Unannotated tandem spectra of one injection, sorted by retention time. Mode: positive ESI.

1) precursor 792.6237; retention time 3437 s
mz = [124.9995,184.0729,185.0765,186.0773,187.0806];
intensity = [30,999,433,418,100];

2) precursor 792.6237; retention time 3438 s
mz = [184.0082,185.0080,186.0896,187.0834,523.4836,527.4287,528.4180,612.5702,651.5914,735.7246,749.5940,750.4043];
intensity = [999,482,554,164,39,43,29,38,704,23,224,27];

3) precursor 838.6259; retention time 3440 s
mz = [184.1355,524.4681,554.8112,570.1696,654.4950,656.6942,658.7762,821.0673];
intensity = [999,28,55,32,37,121,85,107];

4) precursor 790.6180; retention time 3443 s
mz = [184.0071,184.9922,185.9955];
intensity = [999,284,104];

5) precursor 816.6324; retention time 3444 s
mz = [184.0212,184.9961,205.8766,523.5721,675.6416,693.4583,773.5719,774.5500];
intensity = [918,97,135,193,471,145,999,172];

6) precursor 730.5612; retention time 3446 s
mz = [95.0853,97.1008,109.1010,111.1168,121.1008,135.1165,136.1199,149.1319,248.2448,266.2555,292.2986,293.3029,294.3067,339.2885,340.2919,341.2944,390.2759,391.2789,392.2827];
intensity = [60,43,36,22,34,37,23,28,24,27,51,55,24,598,999,585,74,144,83];

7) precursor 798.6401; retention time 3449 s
mz = [95.0853,120.9658,145.9968,164.0078,184.0728,185.0767,264.2680,265.2710,266.2739,307.2984,487.2200,657.5159,755.4963];
intensity = [24,120,32,142,999,26,21,36,23,70,70,161,148];

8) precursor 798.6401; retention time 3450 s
mz = [184.0378,264.2975,266.2484,400.2860,414.3131,487.2890,505.3070,615.6168,616.6757,617.8262,618.7506,634.7134,635.7738,636.7111,657.5886,675.6024,755.5886,756.7552,780.8585];
intensity = [97,36,42,21,51,29,83,33,132,120,216,53,66,91,196,128,999,38,62];

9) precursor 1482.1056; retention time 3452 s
mz = [339.2525,340.3511,390.2131,391.3168,392.3865,393.4012,588.9766,612.5619,711.6439,712.4899,728.5316,729.6270,730.6459,752.5938,753.6979,754.5537,978.9681,979.9583,980.8704,1000.8367,1001.9945,1002.8718];
intensity = [87,87,379,143,228,379,92,343,87,110,483,559,410,975,999,360,136,296,331,81,287,381];

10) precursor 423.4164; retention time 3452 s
mz = [107.0231,129.0997,163.1623,331.3548,349.3554,369.4565,370.3895];
intensity = [30,25,22,138,166,999,42];

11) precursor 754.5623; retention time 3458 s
mz = [361.2789,362.2728,363.2914,390.2462,392.3117,393.3062,394.2872,562.5698,574.5808,576.6842,592.6022,613.5643,736.5972];
intensity = [143,255,169,27,595,999,567,22,325,24,131,37,340];

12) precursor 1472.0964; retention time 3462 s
mz = [361.2662,392.3200,579.5087,611.6129,720.5189,734.5355,752.6193,970.8202];
intensity = [71,231,805,49,508,24,999,179];

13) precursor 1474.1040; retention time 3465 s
mz = [361.3365,362.3453,392.2203,393.2026,579.6104,580.5594,581.6617,612.7531,613.6237,720.5756,721.6170,722.5840,734.7189,735.6030,752.5090,753.6406,754.5848,971.0453,971.9314,972.8802,1333.2374,1455.1963];
intensity = [51,80,256,114,684,999,269,46,73,368,431,384,52,68,478,893,739,93,238,231,42,44];

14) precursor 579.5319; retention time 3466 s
mz = [123.0778,137.0273,139.1157,151.0753,153.1430,165.1096,179.2125,221.2462,239.1346,249.2307,257.2420,267.2733,268.3304,297.2843,579.5399];
intensity = [17,26,6,19,6,15,7,21,199,37,6,168,20,11,999];

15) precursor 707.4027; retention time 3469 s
mz = [184.0447,321.9882,333.3459,351.2926,441.2832,587.6562,609.6927,688.8478,690.2839,690.9397];
intensity = [65,273,204,999,26,61,80,62,658,26];

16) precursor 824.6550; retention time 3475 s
mz = [184.1032,583.4828,632.6685,644.6673,646.7748,655.5986,662.7332,708.8538,806.8361];
intensity = [100,30,29,999,152,32,313,21,39];

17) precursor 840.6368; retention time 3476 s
mz = [184.0058,185.0367,307.3699,309.3113,369.3807,384.4326,486.2677,556.2657,576.6796,657.6984,678.7588,717.7729,822.7582];
intensity = [999,101,21,24,50,23,31,92,25,27,82,28,31];

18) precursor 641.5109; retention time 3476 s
mz = [211.0594,213.1637,223.1307,227.1683,228.7714,241.1753,251.1744,253.1966,269.1712,283.2287,293.2267,311.1960,313.2070,329.2644,367.2844,385.2191,503.5240,519.4156,595.5823,623.5012,624.5243,641.5054];
intensity = [22,35,43,48,23,33,25,22,74,47,180,852,958,33,75,366,23,22,20,457,84,999];

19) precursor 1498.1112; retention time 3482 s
mz = [392.3675,605.5618,734.5939,735.5308,746.6613,752.6271,762.7069,763.8181,768.8202,776.6058,804.6320,840.5419,870.4292,871.4363,875.6716,918.7906,1112.5789,1137.7910,1269.9884,1295.2073,1441.9534,1485.6549];
intensity = [156,999,263,166,747,352,188,474,105,91,125,323,93,216,81,218,431,231,120,192,76,166];

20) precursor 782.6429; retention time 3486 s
mz = [124.9995,146.9813,184.0728,250.2521,251.2558,262.2523,263.2557,264.2579,280.2626,281.2664];
intensity = [66,33,999,92,84,474,442,113,38,30];

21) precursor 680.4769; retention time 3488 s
mz = [143.0778,157.1587,161.1234,171.2129,199.1647,213.1618,239.2449,265.1791,295.2303,342.3927,367.2973,368.3247,370.3185,397.4700,429.0814,451.6769,459.2320,538.2209,624.3993,662.4578,663.4999,664.4001];
intensity = [47,46,72,48,148,49,72,81,61,62,89,62,118,71,71,67,58,57,111,266,999,53];

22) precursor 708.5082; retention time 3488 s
mz = [439.1954,495.2630,496.2678,551.3274,552.3306,607.3895,608.3926,664.4562];
intensity = [23,281,526,311,999,136,807,233];

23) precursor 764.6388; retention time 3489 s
mz = [184.0417,264.2356,572.6732,584.6300,585.4834,586.6414,602.6108];
intensity = [26,547,37,999,21,121,422];

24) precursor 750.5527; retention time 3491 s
mz = [95.0851,97.1008,98.1049,99.1087,109.1006,164.0079,184.0729,185.0778,199.0606,266.2568,361.2724,387.2849,495.2593,605.5316,606.5565,607.3842,607.5547,608.5576,609.5627,643.2641,707.4967];
intensity = [31,27,23,24,43,67,189,41,22,37,60,36,24,42,76,57,463,352,999,21,100];

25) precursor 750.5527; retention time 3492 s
mz = [361.3777,364.2387,387.4111,390.3251,606.8682,607.5649,608.5833,609.5842,652.7626,663.4608,707.4904,732.6229];
intensity = [41,22,31,120,95,371,354,999,34,78,281,30];

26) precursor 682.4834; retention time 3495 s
mz = [161.1167,164.9303,173.1634,185.0694,195.1471,226.2140,227.1873,327.3497,337.0731,341.3802,371.3061,397.3011,499.1871,625.6349,663.7577];
intensity = [949,229,564,999,347,635,737,545,227,913,378,441,686,796,569];

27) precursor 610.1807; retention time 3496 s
mz = [149.0446,167.0551,221.0839,225.0423,239.0944,266.9984,281.0506,282.2787,285.0091,299.0611,344.9759,355.0693,400.9839,415.0358,418.9946];
intensity = [170,34,280,24,120,45,160,22,287,180,45,999,113,86,61];

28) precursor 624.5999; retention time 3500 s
mz = [141.0044,266.3352,269.1963,311.3848,313.2939,356.0474,364.2056,369.1721,382.2632,439.4445,502.5370,548.6894,551.5512,561.3812,566.6753,568.3192,578.4036,579.6569,588.5679,591.2062,606.5323,607.6580];
intensity = [52,47,129,35,143,78,26,41,46,78,38,225,76,162,999,46,155,60,150,77,396,386];

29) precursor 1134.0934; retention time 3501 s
mz = [264.2825,366.1067,488.3684,500.3659,501.2776,523.4497,559.8727,588.5134,604.8451,605.6522,606.8745,772.4686,882.4093,885.7656,921.5347,929.6545,930.8190,931.9956,972.9934,1034.7521,1074.6737,1115.8916];
intensity = [218,150,188,194,166,134,164,285,265,894,999,222,171,132,197,131,425,323,265,218,144,414];

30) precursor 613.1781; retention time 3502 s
mz = [149.0444,221.0838,222.0840,223.0803,239.0945,281.0500,282.0504,283.0475,285.0090,286.0089,287.0058,288.0064,299.0613,300.0605,301.0579,355.0688,356.0693,357.0664,358.0668,402.9809,403.9810,418.0342];
intensity = [326,374,272,233,130,154,121,152,306,304,348,160,147,200,168,368,797,883,999,124,146,125];

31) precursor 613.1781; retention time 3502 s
mz = [223.0357,224.1304,273.3132,283.1731,287.0457,307.3460,310.1714,355.0808,356.0603,357.1701,358.1472,359.2439,371.2748,372.2214,374.1237,538.6064,541.4526,557.4711,579.1224,594.6929,595.6538,596.4226];
intensity = [93,45,51,90,30,43,24,432,999,946,805,101,42,52,69,45,23,51,31,753,274,69];

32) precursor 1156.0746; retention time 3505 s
mz = [277.1822,331.1924,425.4178,455.2549,464.1756,504.3122,505.3860,517.5942,518.3142,527.2220,528.3059,529.2285,545.5198,588.6145,589.6652,590.7788,796.6733,832.7496,985.7528,994.7657,1032.9626,1138.7263];
intensity = [75,51,47,50,54,93,301,47,60,157,113,49,76,233,999,188,77,84,61,60,87,68];

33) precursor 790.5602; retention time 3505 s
mz = [183.9965,185.0746,345.3231,366.2949,385.4302,406.4468,407.1206,506.4514,524.1176,525.4165,552.4568,606.4360,610.6208,612.5992,628.5997,631.6333,649.7285,672.5594,736.6890,747.5957,772.5800,790.5537];
intensity = [335,141,40,48,43,379,65,55,44,36,65,47,999,124,245,38,145,43,41,258,50,619];

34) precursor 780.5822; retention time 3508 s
mz = [245.1454,262.2405,356.3242,387.3051,388.2164,389.2963,390.2149,391.3039,392.3466,393.2925,394.3164,588.6525,600.5454,601.3572,602.6163,618.5814,639.5918,762.6376];
intensity = [39,41,40,29,47,25,324,132,109,131,51,47,996,49,136,999,82,184];

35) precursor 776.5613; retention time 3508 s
mz = [163.9562,184.0481,385.3598,386.1198,392.4017,414.3463,415.3119,465.2588,478.5815,508.3322,614.6417,635.4246,653.5298,670.5928,687.8398,732.7772,733.5624,758.6827];
intensity = [34,308,319,28,588,178,20,28,64,41,37,118,56,38,56,82,999,107];

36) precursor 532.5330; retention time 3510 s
mz = [264.2680,265.2714,266.2746,285.2982,308.2940,309.2972,310.3008,532.5351];
intensity = [535,999,453,23,34,73,31,439];

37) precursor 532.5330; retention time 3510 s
mz = [248.2823,264.2408,265.2590,266.2546,284.2818,285.2795,286.3595,308.3322,309.3047,310.3858];
intensity = [21,436,999,458,33,88,30,21,21,48];

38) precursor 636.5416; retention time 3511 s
mz = [183.9862,266.3114,283.1808,294.2850,300.2682,307.2700,349.1285,366.2507,438.8723,480.6922,491.4607,510.2741,532.6453,548.4409,558.3099,559.3364,572.5397,580.6143,591.7017,601.4794,618.6196,619.5359];
intensity = [157,193,260,158,282,176,215,110,136,234,156,376,195,121,115,156,255,143,127,253,999,159];

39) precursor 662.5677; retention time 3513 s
mz = [551.2981,607.3772,644.8590];
intensity = [236,999,96];

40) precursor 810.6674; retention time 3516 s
mz = [183.9641,264.2558,627.5424,629.8295,630.7098,648.7059,669.5839,751.5100,752.3984,792.6216,810.6621];
intensity = [301,45,163,23,104,45,205,999,29,228,797];

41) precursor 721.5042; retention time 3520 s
mz = [184.0446,185.0657,578.5828,579.6328,580.5947,606.6896,623.5439,703.8875];
intensity = [169,32,28,149,999,54,21,32];

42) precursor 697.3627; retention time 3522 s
mz = [311.3303,325.2545,326.9909,599.5255,641.4723,678.8157,679.7878];
intensity = [999,100,47,690,619,196,173];

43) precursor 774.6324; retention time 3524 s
mz = [183.9935,184.9991,506.4641,633.5973,651.6093,715.5619,731.6112,756.5817];
intensity = [999,55,22,142,38,25,77,24];

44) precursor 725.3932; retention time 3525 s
mz = [265.1976,269.2253,293.3246,301.2977,306.2276,339.3477,341.2415,373.2634,381.4139,395.1957,406.2110,409.3155,443.1868,465.5669,483.3899,563.4951,565.1076,600.7666,627.5603,628.3787,671.6194,681.5121];
intensity = [55,120,107,44,102,132,99,103,71,232,94,82,268,219,314,537,308,183,999,228,66,73];

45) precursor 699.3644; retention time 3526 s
mz = [305.2517,323.3013,324.3033,325.3812,339.9547,341.0158,342.0116,681.0375,682.2873,683.0049];
intensity = [84,588,290,326,151,68,113,89,999,20];

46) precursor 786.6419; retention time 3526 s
mz = [162.9510,165.1393,184.0824,294.3277,296.3435,315.7784,483.0150,488.3527,502.9821,505.2084,510.3691,521.2246,601.6188,610.6288,623.0242,633.0561,663.6963,666.8949,727.6984,768.7596];
intensity = [29,76,158,999,334,52,57,155,279,66,90,122,135,267,72,176,54,30,492,170];

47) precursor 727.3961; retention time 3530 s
mz = [294.3418,340.3741,343.7756,367.3045,429.5241,461.3190,487.4157,489.0241,515.7988,530.9523,542.3027,546.7472,564.6785,578.5791,594.6076,603.5499,604.7534,629.6133,666.1061,669.6676,709.7205,712.0491];
intensity = [260,233,524,409,404,502,263,479,586,369,455,726,999,392,579,605,471,865,427,614,435,457];

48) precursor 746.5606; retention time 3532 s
mz = [184.0268,185.0028,407.3433,463.2757,464.4088,478.2485,479.1647,491.3465,605.5415,626.5854,645.5905,649.5967,720.0583,729.2408];
intensity = [464,58,88,34,39,52,33,35,999,26,61,135,36,106];

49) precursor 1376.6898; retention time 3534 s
mz = [367.2354,433.4429,627.4575,666.1961,694.6770,725.5114,771.3989,850.9847,865.2417,1016.8280,1063.7870,1105.9796,1225.9381,1235.7777,1236.4858,1315.9600,1317.9940,1328.9293,1332.8499,1342.5981,1357.7195,1358.8658];
intensity = [220,245,328,261,276,246,182,235,258,246,200,199,209,197,350,287,481,222,329,195,417,999];

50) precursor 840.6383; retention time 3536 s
mz = [183.9666,184.9616,207.9851,552.5214,556.3167,633.6144,655.6053,659.7211,660.8070,677.5319,678.6743,742.6443,753.5120,822.7406];
intensity = [999,28,40,24,31,62,124,51,151,51,65,76,54,41];

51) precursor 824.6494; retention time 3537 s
mz = [183.9637,641.5432,765.5634,781.5654,782.6240,824.6426];
intensity = [83,9,115,10,8,999];

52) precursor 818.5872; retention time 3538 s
mz = [95.0856,109.0999,120.9656,121.0673,121.1011,123.1308,124.9993,164.0077,184.0727,185.0765,205.0460,274.2079,287.2520,310.9464,341.8790,483.5542,571.1558,655.5569,677.5455];
intensity = [64,39,228,25,34,30,57,158,999,32,28,26,28,30,24,24,26,62,84];

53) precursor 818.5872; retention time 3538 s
mz = [184.1073,217.1209,262.2304,268.0965,280.9702,428.3104,431.4951,456.2487,571.1923,633.5004,639.8220,651.6207,677.5897,678.6075,720.7048,745.8159,749.8118,758.6027,759.4962,762.9479,775.5780,800.7190];
intensity = [51,30,55,74,36,142,61,89,64,43,61,84,999,30,159,54,30,73,131,80,940,260];

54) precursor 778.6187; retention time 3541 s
mz = [164.0855,185.0899,379.3709,386.3018,387.3881,389.3425,390.2967,392.3092,393.4407,394.3810,537.7867,615.6865,637.5845,638.2521,655.5383,674.8796,682.7305,720.7261,735.5719,736.4954,760.7351,778.6178];
intensity = [29,28,39,83,267,54,45,999,208,78,31,37,220,47,27,27,39,60,725,41,353,386];

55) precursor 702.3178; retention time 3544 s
mz = [311.3012,313.2063,339.3189,364.2047,390.3083,392.4050,683.6635,684.5103,685.4999];
intensity = [26,67,268,999,412,86,26,256,34];

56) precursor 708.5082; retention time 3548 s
mz = [184.0251,468.7352,607.4059,663.4559,689.6847];
intensity = [28,22,45,999,25];

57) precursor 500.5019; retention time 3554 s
mz = [220.2198,261.9473,337.4118,392.4158,464.4929];
intensity = [225,327,273,649,999];

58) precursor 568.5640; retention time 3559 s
mz = [161.0179,254.9741,284.2523,508.4413,512.1985,550.6439];
intensity = [180,51,180,80,116,999];

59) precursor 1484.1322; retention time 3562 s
mz = [389.2834,392.2663,512.4246,563.6301,639.5800,704.5189,762.7214,780.5524,781.7468,954.8988,1030.9443];
intensity = [148,310,21,63,83,168,31,999,21,77,102];

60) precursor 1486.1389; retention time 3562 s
mz = [389.3063,390.3101,391.4800,392.2751,393.2994,394.3660,564.5524,565.5709,640.5808,641.6647,704.6617,705.5867,706.5696,763.6440,780.6116,781.6092,782.6249,955.8102,956.8464,1031.9006,1032.8981,1468.0018];
intensity = [117,102,50,336,231,42,42,32,111,50,120,223,120,35,545,999,647,139,73,87,162,34];

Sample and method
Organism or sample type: Mus musculus
MS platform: LTQ Orbitrap Velos
Extract: MPLEx chloroform/methanol, lipid phase
Material: brain cortex
Method: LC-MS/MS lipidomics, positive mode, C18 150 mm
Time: 6 days
Strain: C57BL/6J
Treatment: wild-type West Nile virus
Project: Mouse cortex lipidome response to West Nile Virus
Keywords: omics, lipidomics, WNV
Accession: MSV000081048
